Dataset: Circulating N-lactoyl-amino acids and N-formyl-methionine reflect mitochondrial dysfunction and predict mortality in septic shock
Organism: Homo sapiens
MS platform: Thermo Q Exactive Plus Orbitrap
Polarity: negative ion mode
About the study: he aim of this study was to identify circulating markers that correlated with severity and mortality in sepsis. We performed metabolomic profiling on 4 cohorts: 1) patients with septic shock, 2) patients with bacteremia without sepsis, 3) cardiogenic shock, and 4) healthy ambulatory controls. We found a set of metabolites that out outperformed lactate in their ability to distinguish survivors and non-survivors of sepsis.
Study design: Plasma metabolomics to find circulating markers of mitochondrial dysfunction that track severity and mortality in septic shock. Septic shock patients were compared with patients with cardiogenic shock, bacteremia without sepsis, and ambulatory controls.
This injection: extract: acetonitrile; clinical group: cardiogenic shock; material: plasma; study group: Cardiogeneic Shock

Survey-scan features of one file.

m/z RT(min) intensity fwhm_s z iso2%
253.108 2.63 1.5e5 10 - -
112.004 2.63 1.4e5 11 - -
225.077 2.63 1.3e5 12 - -
289.156 2.63 1.2e5 12 - -
232.101 2.63 1.2e5 10 - -
187.098 2.63 1.2e5 16 - -
296.109 2.63 1.1e5 10 - -
166.984 2.63 1.0e5 14 - -
290.104 2.63 1.0e5 12 - -
95.014 2.63 9.9e4 16 - -
136.052 2.63 9.6e4 16 - -
216.034 2.63 9.3e4 9 - -
74.025 2.63 8.9e4 72 - -
542.989 2.63 8.9e4 16 - -
407.281 2.63 8.4e4 9 - -
211.098 2.63 8.3e4 30 - -
112.999 2.63 8.0e4 12 - -
609.017 2.63 7.9e4 15 - -
201.077 2.63 7.4e4 15 - -
297.153 2.63 6.9e4 9 - -
271.167 2.63 6.5e4 11 - -
589.304 2.63 6.2e4 17 - -
273.171 2.63 5.7e4 23 - -
295.192 2.63 5.2e4 14 - -
261.088 2.65 5.1e5 7 1 -
131.035 2.65 3.0e5 17 - -
92.023 2.65 2.9e5 7 - -
71.014 2.65 2.7e5 24 - -
99.045 2.65 1.7e5 30 - -
313.120 2.65 1.6e5 18 - -
177.041 2.65 1.5e5 11 - -
337.168 2.65 1.2e5 9 - -
214.145 2.65 1.1e5 10 - -
507.224 2.65 1.0e5 11 - -
245.093 2.65 8.9e4 7 - -
256.116 2.65 8.1e4 9 - -
227.055 2.65 7.5e4 27 - -
89.043 2.65 7.3e4 9 - -
94.030 2.65 6.7e4 21 - -
154.062 2.65 5.7e4 11 - -
137.036 2.67 7.1e5 10 - -
203.129 2.67 4.6e5 15 - -
180.034 2.67 3.3e5 12 - -
197.032 2.67 3.0e5 12 - -
250.109 2.67 2.8e5 11 - -
165.078 2.67 2.5e5 11 - -
117.051 2.67 2.1e5 9 - -
281.176 2.67 1.9e5 11 - -
162.023 2.67 1.8e5 12 - -
117.097 2.67 1.7e5 4 - -
209.105 2.67 1.7e5 10 - -
194.068 2.67 1.7e5 11 - -
171.066 2.67 1.4e5 17 - -
323.019 2.67 1.2e5 15 - -
343.995 2.67 9.9e4 15 - -
149.045 2.67 9.8e4 9 - -
200.986 2.67 9.2e4 16 - -
246.081 2.67 8.3e4 11 - -
367.966 2.67 7.0e4 5 - -
297.171 2.67 6.5e4 25 - -
116.063 2.67 6.4e4 11 - -
194.906 2.67 5.6e4 11 - -
114.020 2.69 3.7e5 22 - -
167.035 2.69 2.8e5 10 - -
164.002 2.69 1.5e5 17 - -
153.019 2.69 1.0e5 34 - -
260.060 2.69 7.9e4 15 - -
74.025 2.69 7.6e4 21 - -
190.994 2.69 7.4e4 10 - -
155.035 2.69 6.3e4 11 - -
212.040 2.69 5.4e4 7 - -
147.012 2.69 4.5e4 10 - -
140.047 2.71 6.7e5 10 1 -
213.017 2.71 4.7e5 10 - -
219.037 2.71 2.3e5 10 - -
125.036 2.71 1.5e5 10 - -
215.015 2.71 1.5e5 15 - -
87.020 2.71 8.4e4 6 - -
105.019 2.71 6.4e4 10 - -
126.067 2.71 5.6e4 6 - -
245.081 2.71 5.1e4 5 - -
111.082 2.71 5.0e4 9 - -
87.012 2.74 3.0e5 15 - -
125.024 2.74 2.8e5 24 - -
122.037 2.74 2.4e5 18 - -
142.051 2.74 2.1e5 28 - -
96.970 2.74 2.0e5 10 - -
165.019 2.74 8.1e4 23 - -
221.035 2.74 7.6e4 9 - -
144.111 2.74 6.2e4 21 - -
99.009 2.76 6.5e5 17 - -
257.078 2.76 3.7e5 11 1 -
197.022 2.76 3.1e5 9 - -
166.027 2.76 2.3e5 19 - -
227.087 2.76 1.5e5 15 - -
117.050 2.76 1.3e5 13 - -
167.066 2.76 1.1e5 13 - -
199.019 2.76 9.6e4 7 - -
203.043 2.76 9.1e4 9 - -
86.970 2.76 8.7e4 10 - -
117.063 2.76 6.8e4 9 - -
221.999 2.76 6.5e4 7 - -
208.935 2.76 6.0e4 7 - -
205.035 2.76 5.9e4 7 - -
317.099 2.76 4.9e4 9 - -
243.105 2.76 4.7e4 7 - -
293.055 2.78 7.3e5 7 1 32
221.067 2.78 4.9e5 15 1 -
197.007 2.78 3.9e5 11 - -
200.017 2.78 3.9e5 11 - -
199.038 2.78 3.3e5 10 - -
165.092 2.78 3.2e5 22 - -
282.048 2.78 2.7e5 16 - -
300.040 2.78 2.4e5 25 - -
169.012 2.78 2.3e5 17 - -
212.129 2.78 1.9e5 19 - -
172.022 2.78 1.4e5 15 - -
127.001 2.78 1.4e5 16 - -
201.035 2.78 1.0e5 11 - -
218.989 2.78 6.9e4 7 - -
258.992 2.78 5.9e4 18 - -
212.981 2.78 5.2e4 10 - -
144.967 2.78 5.1e4 5 - -
562.992 2.78 5.1e4 6 - -
349.242 2.78 4.9e4 11 - -
162.049 2.78 4.5e4 11 - -
116.973 2.78 4.2e4 7 - -
143.108 2.80 7.0e5 22 - -
320.074 2.80 1.5e5 6 - -
117.061 2.80 1.2e5 22 - -
290.071 2.80 1.1e5 11 - -
210.088 2.80 8.6e4 10 - -
206.067 2.80 4.2e4 7 - -
128.035 2.82 4.1e5 25 - -
436.136 2.82 2.8e5 5 - -
340.104 2.82 1.2e5 5 - -
203.027 2.82 1.0e5 11 - -
196.048 2.82 1.0e5 9 - -
263.029 2.82 9.5e4 5 - -
134.054 2.82 7.3e4 23 - -
199.059 2.82 6.9e4 17 - -
130.011 2.82 6.5e4 12 - -
281.114 2.82 5.7e4 12 - -
289.110 2.82 4.7e4 6 - -
249.062 2.82 4.3e4 10 - -
200.033 2.84 2.9e5 7 - -
288.049 2.84 2.9e5 8 - -
117.014 2.84 2.0e5 17 - -
155.071 2.84 1.6e5 27 - -
223.082 2.84 1.2e5 10 - -
251.078 2.84 8.6e4 12 - -
342.120 2.84 8.6e4 8 - -
379.091 2.86 2.8e5 19 - -
163.061 2.86 2.7e5 11 - -
236.010 2.86 1.5e5 8 - -
291.059 2.86 1.4e5 7 - -
706.072 2.86 9.4e4 14 - -
434.081 2.86 5.7e4 17 - -
238.007 2.86 4.6e4 5 - -
100.012 2.86 4.2e4 11 - -
357.110 2.88 5.8e5 11 1 -
277.976 2.88 2.1e5 16 - -
421.184 2.88 1.2e5 12 - -
217.089 2.88 1.0e5 12 - -
346.079 2.88 5.9e4 12 - -
281.124 2.88 5.8e4 8 - -
239.060 2.88 5.4e4 20 - -
291.028 2.88 4.4e4 17 - -
178.129 2.90 3.0e5 14 - -
117.097 2.90 2.1e5 8 - -
216.025 2.90 6.8e4 11 - -
178.043 2.92 5.1e5 17 - -
151.016 2.92 2.5e5 17 - -
340.069 2.92 2.1e5 12 1 -
71.050 2.92 2.0e5 33 - -
247.014 2.92 1.4e5 13 - -
242.053 2.92 1.2e5 11 - -
145.025 2.92 1.0e5 18 - -
196.976 2.92 7.0e4 14 - -
291.071 2.92 5.4e4 10 - -
133.076 2.92 4.6e4 10 - -
232.950 2.92 4.6e4 13 - -
88.012 2.94 7.0e5 10 - -
261.024 2.94 4.2e5 11 - -
239.042 2.94 2.4e5 11 - -
269.089 2.94 2.2e5 11 - -
323.031 2.94 1.2e5 13 - -
147.030 2.94 9.9e4 19 - -
553.107 2.94 9.4e4 14 - -
149.082 2.94 7.7e4 11 - -
119.062 2.94 7.2e4 7 - -
268.071 2.94 6.0e4 11 - -
262.039 2.94 4.9e4 8 - -
118.062 2.94 4.9e4 19 - -
108.020 2.96 2.3e5 14 - -
657.066 2.96 2.1e5 10 1 40
264.034 2.96 2.1e5 11 - -
679.048 2.96 2.0e5 13 1 47
341.015 2.96 1.2e5 11 - -
77.040 2.96 1.2e5 13 - -
368.040 2.96 1.1e5 14 - -
362.078 2.96 1.1e5 13 - -
304.057 2.98 4.3e5 14 - -
419.107 2.98 3.0e5 11 1 -
600.340 2.98 1.4e5 12 1 -
441.089 2.98 1.4e5 9 - -
468.114 2.98 7.0e4 11 - -
526.082 2.98 6.5e4 12 - -
75.767 2.98 4.9e4 11 - -
295.140 2.98 4.7e4 12 - -
250.952 3.00 5.8e5 13 1 -
233.029 3.00 1.9e5 13 - -
341.110 3.00 1.9e5 11 - -
142.020 3.00 1.7e5 27 - -
91.040 3.00 9.1e4 5 - -
230.952 3.00 6.5e4 10 - -
297.059 3.00 6.0e4 14 - -
241.217 3.00 4.9e4 20 - -
733.275 3.00 4.9e4 12 - -
151.021 3.02 9.3e5 9 - -
83.025 3.02 8.5e5 5 - -
161.046 3.02 5.8e5 37 1 -
186.041 3.02 4.7e5 19 - -
284.089 3.02 4.5e5 11 1 -
236.043 3.02 1.4e5 12 - -
313.079 3.02 1.1e5 15 - -
150.018 3.02 6.3e4 9 - -
477.215 3.02 4.9e4 24 - -
132.020 3.02 4.6e4 26 - -
111.009 3.02 4.5e4 18 - -
333.084 3.04 7.1e5 11 - -
151.087 3.04 6.2e5 6 1 -
149.047 3.04 1.5e5 12 - -
355.066 3.04 1.4e5 9 - -
216.033 3.04 7.9e4 17 - -
285.085 3.04 5.3e4 9 - -
242.985 3.04 4.8e4 32 - -
187.098 3.04 4.7e4 7 - -
324.095 3.04 4.2e4 8 - -
103.004 3.06 4.4e5 18 - -
173.008 3.06 3.6e5 13 - -
360.109 3.06 7.1e4 18 - -
181.059 3.06 6.4e4 7 - -
281.089 3.06 6.0e4 13 - -
338.075 3.08 2.2e5 17 - -
407.169 3.08 2.1e5 11 - -
124.002 3.08 1.9e5 18 - -
343.053 3.08 1.3e5 14 - -
382.091 3.08 8.4e4 6 - -
344.208 3.08 5.1e4 9 - -
172.958 3.08 4.9e4 6 - -
295.808 3.08 4.8e4 32 - -
213.074 3.08 4.8e4 18 - -
329.056 3.10 4.3e5 11 1 -
147.066 3.10 3.6e5 15 - -
159.103 3.10 2.9e5 19 - -
200.033 3.10 2.8e5 6 - -
260.054 3.10 2.7e5 7 - -
334.088 3.10 1.0e5 12 - -
236.004 3.10 9.9e4 17 - -
263.029 3.10 7.6e4 6 - -
135.012 3.10 7.4e4 9 - -
380.095 3.10 7.2e4 17 - -
397.173 3.10 5.6e4 15 - -
311.063 3.10 5.2e4 9 - -
83.025 3.12 8.7e5 9 1 -
141.092 3.12 6.6e5 12 1 -
208.985 3.12 3.2e5 17 - -
91.030 3.12 2.6e5 24 - -
186.056 3.12 1.4e5 9 - -
238.007 3.12 1.4e5 7 - -
210.982 3.12 1.0e5 17 - -
135.057 3.12 4.9e4 32 - -
236.010 3.14 5.5e5 6 - -
73.030 3.14 5.5e5 22 - -
262.620 3.14 1.4e5 17 - -
135.067 3.16 3.7e5 7 - -
195.087 3.16 3.7e5 8 - -
239.009 3.16 1.7e5 7 - -
303.083 3.16 9.6e4 20 - -
763.320 3.17 2.5e5 13 1 -
92.026 3.17 1.9e5 15 - -
422.121 3.17 1.5e5 9 - -
270.154 3.17 1.4e5 6 - -
202.072 3.17 1.3e5 12 - -
395.096 3.17 1.3e5 6 - -
149.987 3.17 9.1e4 13 - -
142.066 3.17 7.2e4 13 - -
106.041 3.17 6.7e4 33 - -
296.617 3.17 6.2e4 12 - -
112.047 3.19 3.6e5 9 - -
151.089 3.19 3.1e5 13 - -
288.922 3.19 3.0e5 9 - -
290.919 3.19 1.2e5 9 - -
425.121 3.19 1.1e5 8 - -
269.140 3.19 1.0e5 8 - -
252.946 3.19 8.5e4 8 - -
339.050 3.19 8.1e4 7 - -
154.026 3.19 7.6e4 7 - -
173.039 3.19 6.9e4 7 - -
140.035 3.19 6.4e4 12 - -
320.163 3.19 6.0e4 6 - -
273.171 3.19 5.3e4 8 - -
141.031 3.19 4.3e4 11 - -
135.895 3.21 3.2e5 20 - -
286.925 3.21 2.9e5 8 - -
77.039 3.21 2.4e5 5 - -
112.058 3.21 2.2e5 12 - -
132.900 3.21 1.7e5 17 - -
110.025 3.21 1.5e5 10 - -
281.115 3.21 1.5e5 9 - -
112.039 3.21 1.4e5 13 - -
102.038 3.21 8.0e4 20 - -
333.997 3.21 7.3e4 8 - -
282.033 3.21 5.7e4 15 - -
356.140 3.21 5.5e4 5 - -
104.026 3.21 5.4e4 11 - -
282.778 3.21 5.3e4 12 - -
130.051 3.21 4.8e4 20 - -
82.030 3.21 4.8e4 6 - -
123.056 3.21 4.2e4 33 - -
136.892 3.23 9.1e5 17 - -
170.997 3.23 8.6e5 12 - -
111.020 3.23 7.2e5 9 - -
246.044 3.23 4.2e5 10 1 -
150.887 3.23 4.1e5 15 - -
152.884 3.23 4.0e5 14 - -
280.036 3.23 2.5e5 9 - -
306.058 3.23 1.9e5 8 - -
136.028 3.23 1.6e5 12 - -
174.043 3.23 1.3e5 14 - -
137.892 3.23 1.3e5 17 - -
197.032 3.23 1.1e5 17 - -
219.037 3.23 1.0e5 13 - -
142.015 3.23 9.9e4 15 - -
331.117 3.23 6.7e4 6 - -
152.035 3.23 5.5e4 14 - -
168.858 3.23 4.6e4 12 - -
179.048 3.25 7.8e5 10 - -
211.061 3.25 5.1e5 14 - -
148.040 3.25 2.5e5 15 - -
132.045 3.25 1.7e5 9 - -
315.164 3.25 1.2e5 7 - -
283.192 3.25 1.0e5 12 - -
193.024 3.25 8.5e4 10 - -
160.041 3.25 8.4e4 17 - -
135.971 3.25 7.9e4 23 - -
391.021 3.25 7.7e4 42 - -
171.832 3.25 6.8e4 9 - -
115.015 3.25 6.3e4 14 - -
287.133 3.25 5.7e4 12 - -
268.139 3.25 5.6e4 5 - -
198.840 3.25 5.0e4 8 - -
349.140 3.25 4.6e4 8 - -
245.140 3.27 5.6e5 15 1 -
98.967 3.27 4.3e5 13 - -
110.036 3.27 3.8e5 10 - -
230.013 3.27 2.9e5 10 - -
161.009 3.27 2.3e5 16 - -
257.078 3.27 2.0e5 10 - -
154.881 3.27 2.0e5 13 - -
162.023 3.27 1.8e5 14 - -
267.109 3.27 1.5e5 9 - -
169.834 3.27 1.2e5 14 - -
167.837 3.27 1.1e5 12 - -
484.284 3.27 9.5e4 8 - -
249.100 3.27 8.9e4 12 - -
291.076 3.27 8.7e4 10 - -
271.041 3.27 8.4e4 13 - -
287.090 3.27 7.1e4 8 - -
255.148 3.27 6.6e4 13 - -
271.146 3.27 6.3e4 13 - -
232.976 3.27 5.5e4 13 - -
158.871 3.27 4.7e4 6 - -
140.047 3.29 1.7e5 14 - -
159.030 3.29 1.7e5 32 - -
349.033 3.29 1.7e5 13 - -
270.798 3.29 1.6e5 12 - -
279.160 3.29 1.6e5 13 - -
208.845 3.29 1.4e5 13 - -
284.065 3.29 1.3e5 9 - -
243.028 3.29 1.2e5 10 - -
123.902 3.29 9.3e4 19 - -
398.104 3.29 9.2e4 16 - -
257.044 3.29 8.6e4 9 - -
271.192 3.29 8.5e4 9 - -
329.161 3.29 7.5e4 7 - -
300.068 3.29 7.1e4 20 - -
277.145 3.29 6.8e4 12 - -
302.065 3.29 6.6e4 7 - -
213.041 3.29 5.2e4 21 - -
414.232 3.29 5.2e4 9 - -
122.034 3.29 4.4e4 23 - -
257.151 3.31 6.4e5 10 1 -
112.090 3.31 3.9e5 9 - -
291.112 3.31 2.6e5 14 - -
260.044 3.31 1.9e5 10 - -
265.061 3.31 1.8e5 13 - -
181.130 3.31 1.6e5 15 - -
221.030 3.31 1.6e5 13 - -
